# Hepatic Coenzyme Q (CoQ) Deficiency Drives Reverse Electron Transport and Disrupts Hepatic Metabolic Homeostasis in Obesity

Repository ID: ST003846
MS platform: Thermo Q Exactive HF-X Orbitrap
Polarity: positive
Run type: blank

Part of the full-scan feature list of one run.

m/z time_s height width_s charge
344.985 769 3.2e4 40 -
121.967 770 7.9e5 319 -
123.965 770 3.8e5 359 -
131.962 770 1.7e5 197 -
164.921 778 4.0e4 7 -
175.119 788 7.2e4 69 -
240.056 826 6.8e4 412 -
124.087 835 6.0e4 174 -
288.088 841 6.1e4 577 -
381.298 852 5.2e4 153 -
212.897 869 6.4e4 353 -
178.123 880 1.6e5 111 -
344.880 889 3.9e4 114 -
130.159 896 8.5e4 130 -
210.899 903 7.6e4 149 -
121.967 908 5.6e5 12 -
124.087 911 5.4e4 26 -
179.995 917 4.9e4 121 -
386.890 919 3.6e4 107 -
137.984 919 3.5e4 101 -
97.992 920 4.5e5 118 -
199.039 920 1.6e5 83 1
320.918 920 7.0e4 81 -
165.051 921 2.2e5 114 1
138.968 921 2.1e5 144 -
236.897 921 5.0e4 60 -
142.006 921 4.1e4 29 -
154.005 921 4.1e4 66 -
96.958 923 1.3e5 270 -
198.989 923 1.1e5 75 -
141.998 923 7.2e4 29 -
121.967 924 5.3e5 8 -
143.995 924 2.3e5 27 1
124.025 924 1.3e5 27 -
142.035 924 1.0e5 117 -
299.971 924 3.4e4 15 -
181.029 926 3.6e6 86 1
158.013 926 2.1e6 101 1
180.979 926 4.9e5 58 1
218.034 926 2.8e5 23 1
172.944 926 1.2e5 19 -
171.960 926 1.0e5 22 -
112.979 926 9.6e4 61 -
255.981 926 7.6e4 22 -
297.991 926 6.3e4 18 -
158.973 926 6.3e4 53 -
362.929 926 5.2e4 27 -
256.965 926 4.7e4 18 -
102.969 926 4.6e4 27 -
263.911 926 4.0e4 41 -
140.002 927 1.0e7 64 1
158.997 927 3.9e5 19 -
177.007 927 2.9e5 23 1
176.023 927 9.3e4 153 -
338.968 927 7.1e4 19 -
222.005 927 6.9e4 80 -
238.915 927 6.2e4 52 -
162.006 927 5.3e4 31 -
241.050 927 4.3e4 24 -
195.018 927 4.1e4 21 -
224.095 927 4.0e4 347 -
279.942 927 3.9e4 57 -
259.939 927 3.2e4 23 -
200.023 928 1.7e6 21 1
130.933 928 1.7e5 22 -
116.986 928 1.5e5 149 -
185.022 928 7.8e4 73 -
90.527 928 5.9e4 84 -
280.926 928 5.4e4 22 -
204.016 928 3.3e4 21 -
98.976 929 2.4e6 25 1
103.956 929 1.5e6 158 -
105.954 929 7.2e5 158 1
140.997 929 1.5e5 115 -
152.071 929 1.5e5 507 -
213.970 929 1.1e5 22 -
296.957 929 8.9e4 22 -
214.954 929 7.3e4 18 -
145.979 929 6.2e4 157 -
257.960 929 4.9e4 16 -
215.950 929 3.7e4 18 -
378.960 929 3.5e4 23 -
140.999 929 3.4e4 23 -
122.082 931 1.0e6 416 -
278.908 931 6.3e4 93 -
89.072 931 3.9e4 599 -
139.972 931 3.6e4 22 -
174.113 931 3.6e4 21 -
280.163 932 1.0e5 341 -
337.143 932 7.1e4 43 -
156.962 932 5.7e4 71 -
128.071 932 5.2e4 52 -
184.046 932 5.0e4 22 -
99.971 932 4.3e4 48 -
219.018 932 4.2e4 17 -
194.118 934 2.2e5 197 -
104.071 934 2.0e5 334 -
159.008 934 3.6e4 221 -
199.009 935 9.8e4 138 -
223.045 937 1.1e5 66 -
